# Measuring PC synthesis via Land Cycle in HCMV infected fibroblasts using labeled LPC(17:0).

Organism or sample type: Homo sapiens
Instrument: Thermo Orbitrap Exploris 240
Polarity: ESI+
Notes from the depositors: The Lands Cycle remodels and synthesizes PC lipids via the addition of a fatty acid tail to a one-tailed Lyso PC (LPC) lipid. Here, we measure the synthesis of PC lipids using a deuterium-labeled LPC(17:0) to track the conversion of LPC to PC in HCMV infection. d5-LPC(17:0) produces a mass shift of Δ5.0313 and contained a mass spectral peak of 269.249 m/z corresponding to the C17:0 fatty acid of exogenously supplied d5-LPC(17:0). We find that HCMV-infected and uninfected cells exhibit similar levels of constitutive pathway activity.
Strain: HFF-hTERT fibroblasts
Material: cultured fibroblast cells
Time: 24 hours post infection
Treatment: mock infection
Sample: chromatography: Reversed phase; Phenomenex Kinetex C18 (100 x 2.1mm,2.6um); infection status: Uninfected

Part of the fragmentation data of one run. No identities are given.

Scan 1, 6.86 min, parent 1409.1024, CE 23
m/z: 184.073,703.575,706.537,707.540,725.557,889.604,1409.106
Abund: 1000,219,283,21,30,32,154

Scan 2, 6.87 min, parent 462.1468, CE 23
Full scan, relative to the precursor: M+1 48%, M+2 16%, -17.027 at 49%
m/z: 68.881,81.097,159.126,202.089,242.773,275.715,288.291,438.662,450.211
Abund: 502,665,505,1000,470,533,530,573,486

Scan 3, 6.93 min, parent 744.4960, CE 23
m/z: 184.073
Abund: 1000

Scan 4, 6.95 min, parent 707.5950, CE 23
m/z: 184.073,185.077
Abund: 1000,162

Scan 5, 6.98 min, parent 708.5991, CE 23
m/z: 184.073,185.077,186.078
Abund: 1000,280,139

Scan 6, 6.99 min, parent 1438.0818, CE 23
m/z: 184.073,185.077,198.089,705.590,706.535,732.553,733.556,1438.089
Abund: 1000,34,20,55,310,430,106,333

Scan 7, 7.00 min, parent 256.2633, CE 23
m/z: 256.185,256.263
Abund: 7,1000

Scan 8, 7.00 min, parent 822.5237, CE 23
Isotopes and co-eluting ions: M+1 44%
m/z: 146.982,184.073,571.469,637.517,695.462,754.535,755.539
Abund: 20,37,72,22,267,1000,57

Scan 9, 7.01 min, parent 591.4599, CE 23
m/z: 591.459,591.532
Abund: 1000,134

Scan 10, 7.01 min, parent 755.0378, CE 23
m/z: 86.096,146.982,184.073,549.488,550.492,571.470,572.473,695.462,696.466
Abund: 139,335,51,143,41,579,204,1000,431

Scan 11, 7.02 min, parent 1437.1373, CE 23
m/z: 184.073,705.590,706.535,732.553,733.556,915.618,1437.136
Abund: 1000,169,80,403,36,41,176

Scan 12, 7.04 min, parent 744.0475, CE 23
m/z: 184.073
Abund: 1000

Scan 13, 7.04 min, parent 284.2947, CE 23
m/z: 284.295
Abund: 1000

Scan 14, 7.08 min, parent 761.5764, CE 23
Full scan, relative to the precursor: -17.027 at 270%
m/z: 184.073,185.077,186.077,187.081,577.518,761.578
Abund: 1000,311,196,26,73,318

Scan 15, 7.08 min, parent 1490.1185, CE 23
m/z: 184.073,198.089,732.553,733.558,746.565,758.569,759.570,772.583,1197.795,1198.798,1199.802,1445.904,1490.119
Abund: 1000,20,593,32,21,564,25,25,152,728,128,22,442

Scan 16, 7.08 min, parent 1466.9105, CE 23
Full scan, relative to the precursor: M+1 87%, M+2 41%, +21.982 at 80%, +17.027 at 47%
m/z: 168.066,184.073,185.077,186.076,204.087,222.097,264.268,274.092,292.102,366.140,612.607,630.618,631.620,732.553,733.556,734.560,735.563,792.670,954.723,1157.803,1245.816,1448.898
Abund: 22,674,87,258,1000,24,141,152,109,172,120,465,24,172,332,226,42,161,84,115,36,46

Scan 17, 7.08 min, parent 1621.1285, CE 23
m/z: 184.073,185.077,207.998,230.387,464.820,533.081,654.482,695.464,732.552,733.556,734.566,754.534
Abund: 1000,62,25,20,22,20,20,28,412,309,24,55

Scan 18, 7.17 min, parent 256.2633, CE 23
m/z: 256.263
Abund: 1000

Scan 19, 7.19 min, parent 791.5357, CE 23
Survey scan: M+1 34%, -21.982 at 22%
m/z: 184.073,605.550,606.553,649.519,650.522,651.525
Abund: 28,139,812,82,1000,29

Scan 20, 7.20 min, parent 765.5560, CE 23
m/z: 184.073,185.077,339.289,580.536,623.503,624.506,625.518,765.562
Abund: 1000,113,31,116,61,805,312,170

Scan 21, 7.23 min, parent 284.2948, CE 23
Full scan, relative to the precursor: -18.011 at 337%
m/z: 284.295
Abund: 1000

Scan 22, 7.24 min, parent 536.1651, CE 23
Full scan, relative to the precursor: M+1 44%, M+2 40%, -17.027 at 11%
m/z: 149.045,167.055,221.085,223.064,239.095,281.051,297.083,299.062,341.018,344.976,359.029,415.036,503.107,519.138,536.166
Abund: 92,112,43,55,56,242,34,1000,43,26,106,415,372,67,22

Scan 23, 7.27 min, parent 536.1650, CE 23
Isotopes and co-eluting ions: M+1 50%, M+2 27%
m/z: 149.045,151.042,167.056,168.056,169.052,224.064,239.095,240.096,241.092,281.051,282.052,282.279,283.047,284.049,299.061,300.062,301.059,302.059,360.030,361.027,362.026,416.037,417.035,418.035,506.106,520.510,521.513,522.137
Abund: 130,53,133,77,52,38,53,49,54,126,168,38,231,144,394,764,724,576,73,114,147,153,290,731,1000,162,101,93

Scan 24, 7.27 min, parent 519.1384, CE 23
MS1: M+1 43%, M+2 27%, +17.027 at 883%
m/z: 73.047,91.057,149.045,167.055,221.084,223.064,239.095,281.051,299.062,341.018,344.976,359.029,415.037,503.107
Abund: 43,30,185,176,41,64,69,233,1000,32,120,147,450,40

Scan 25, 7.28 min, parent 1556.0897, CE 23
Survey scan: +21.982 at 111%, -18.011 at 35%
m/z: 184.073,185.077,339.289,340.293,601.519,602.525,605.551,606.555,625.519,626.522,627.525,649.518,650.522,746.571,758.567,766.536,767.542,768.552,769.554,780.552,788.518,789.523,790.529,808.582,809.588,810.595
Abund: 340,25,70,25,38,20,65,59,1000,772,31,115,98,26,20,27,36,52,34,27,30,37,24,42,67,26

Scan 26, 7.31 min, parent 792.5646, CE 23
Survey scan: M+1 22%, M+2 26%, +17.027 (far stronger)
m/z: 184.073,605.550,606.553,607.556,651.533,733.478
Abund: 1000,102,173,816,479,22

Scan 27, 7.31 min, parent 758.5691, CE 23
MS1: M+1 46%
m/z: 184.073,758.569
Abund: 1000,226

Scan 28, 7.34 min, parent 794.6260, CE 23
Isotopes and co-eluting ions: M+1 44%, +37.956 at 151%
m/z: 86.096,146.982,184.073,185.077,611.500,653.541,735.493,794.627
Abund: 21,30,1000,24,92,119,153,198

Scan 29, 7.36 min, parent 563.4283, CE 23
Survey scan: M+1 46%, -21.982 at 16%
m/z: 563.428
Abund: 1000

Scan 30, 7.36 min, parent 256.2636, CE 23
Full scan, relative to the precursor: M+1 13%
m/z: 256.186,256.263
Abund: 8,1000

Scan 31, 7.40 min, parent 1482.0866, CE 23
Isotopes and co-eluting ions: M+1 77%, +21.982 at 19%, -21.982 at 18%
m/z: 184.073,185.077,734.569,735.572,736.577,757.555,758.562,759.572
Abund: 1000,63,517,460,29,31,39,32

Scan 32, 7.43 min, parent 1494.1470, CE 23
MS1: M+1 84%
m/z: 184.073,734.569,735.572,748.583,760.584,761.588,774.600,1494.146
Abund: 1000,576,48,27,572,49,24,514

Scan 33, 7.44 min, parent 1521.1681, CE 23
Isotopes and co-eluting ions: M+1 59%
m/z: 184.073,185.077,198.089,760.585,761.588,774.600,775.603,1521.166
Abund: 1000,56,21,624,559,25,24,513

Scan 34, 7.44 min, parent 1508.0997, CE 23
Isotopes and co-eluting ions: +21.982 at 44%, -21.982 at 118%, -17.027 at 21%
m/z: 184.073,185.077,577.519,723.492,724.496,725.499,734.566,735.570,747.572,748.579,760.584,761.588,762.591,782.566,783.570,784.580
Abund: 1000,27,265,49,57,28,55,22,28,35,540,79,25,166,228,294

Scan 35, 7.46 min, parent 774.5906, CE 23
m/z: 184.073,185.077,186.078,385.274,386.276,390.277,633.523,774.593
Abund: 548,106,44,1000,28,273,31,129

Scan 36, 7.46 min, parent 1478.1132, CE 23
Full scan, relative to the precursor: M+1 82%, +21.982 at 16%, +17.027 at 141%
m/z: 184.073,718.574,760.584,761.588
Abund: 942,61,1000,53

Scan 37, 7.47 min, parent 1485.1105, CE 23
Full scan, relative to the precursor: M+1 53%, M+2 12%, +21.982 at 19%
m/z: 184.073,185.077,760.585,761.588
Abund: 1000,59,537,539

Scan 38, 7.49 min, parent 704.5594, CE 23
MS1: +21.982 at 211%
m/z: 184.073,185.077,704.562
Abund: 1000,36,138

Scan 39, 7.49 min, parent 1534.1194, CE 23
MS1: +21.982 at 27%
m/z: 184.073,185.077,577.520,578.523,723.493,760.585,761.588,762.591,773.587,774.597,782.567,783.570,784.575,785.584
Abund: 1000,72,40,35,21,472,441,36,23,20,86,62,43,22

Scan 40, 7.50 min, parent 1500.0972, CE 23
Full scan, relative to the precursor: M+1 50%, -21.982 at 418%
m/z: 184.073,361.274,387.289,390.277,577.517,578.521,599.500,600.505,723.493,724.496,760.585,761.589,782.566,783.570,784.577
Abund: 251,61,33,38,26,21,90,56,263,187,90,25,1000,934,73

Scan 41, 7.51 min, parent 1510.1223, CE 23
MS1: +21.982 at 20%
m/z: 184.073,185.077,760.585,761.588,762.592,782.566
Abund: 1000,58,536,496,25,34

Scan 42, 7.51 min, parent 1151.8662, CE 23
m/z: 184.073,185.077,478.330,504.344,577.518,599.501,600.503,666.640,723.493,724.494,756.548,760.585,761.588,762.594,771.570,774.600,782.567,783.478,783.570,784.575,1151.858
Abund: 704,37,33,28,35,93,21,44,209,103,21,604,280,46,23,27,1000,25,413,90,210

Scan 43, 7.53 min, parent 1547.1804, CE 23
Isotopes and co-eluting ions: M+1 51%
m/z: 184.073,185.077,198.089,760.585,761.588,762.591,782.568,786.600,787.604,1547.181
Abund: 1000,58,21,309,273,21,20,282,306,477

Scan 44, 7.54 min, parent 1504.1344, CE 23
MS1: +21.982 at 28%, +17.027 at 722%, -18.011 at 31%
m/z: 184.073,185.077,760.585,761.588,782.568,786.600,787.604
Abund: 1000,55,497,458,22,59,48

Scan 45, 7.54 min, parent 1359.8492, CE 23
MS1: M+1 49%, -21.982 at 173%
m/z: 1359.848
Abund: 1000

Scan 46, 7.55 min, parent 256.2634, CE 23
m/z: 256.186,256.263
Abund: 9,1000

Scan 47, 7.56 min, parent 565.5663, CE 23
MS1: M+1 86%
m/z: 281.295,282.279,299.306,309.326,310.310,311.314,327.337,547.555,565.566
Abund: 351,250,563,338,257,12,557,41,1000

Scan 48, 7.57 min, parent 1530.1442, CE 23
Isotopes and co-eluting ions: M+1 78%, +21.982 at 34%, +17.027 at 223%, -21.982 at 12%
m/z: 184.073,760.584,761.590,782.567,786.600,787.603
Abund: 1000,38,39,26,955,59

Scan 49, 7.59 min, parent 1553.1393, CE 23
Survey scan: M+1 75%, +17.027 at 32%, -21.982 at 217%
m/z: 184.073,185.077,603.535,625.516,626.520,723.494,749.509,750.511,760.585,761.588,782.567,783.574,784.577,786.600,787.604,788.515,808.582,809.585,810.595
Abund: 1000,54,45,93,57,23,259,185,274,236,77,54,30,217,41,22,975,882,88

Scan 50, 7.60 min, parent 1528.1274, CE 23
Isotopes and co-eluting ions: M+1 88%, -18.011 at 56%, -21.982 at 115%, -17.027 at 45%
m/z: 184.073,723.490,724.497,725.500,760.585,761.589,766.537,768.595,782.566,783.571,784.579,786.602,808.582,809.585
Abund: 1000,28,44,21,776,56,33,26,128,181,124,42,34,33

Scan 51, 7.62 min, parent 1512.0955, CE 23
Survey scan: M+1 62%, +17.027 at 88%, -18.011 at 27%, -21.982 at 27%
m/z: 184.073,341.305,603.535,604.539,627.534,628.538,760.585,761.588,766.532,767.538,768.548,786.600
Abund: 209,68,968,51,1000,50,21,32,25,49,60,105
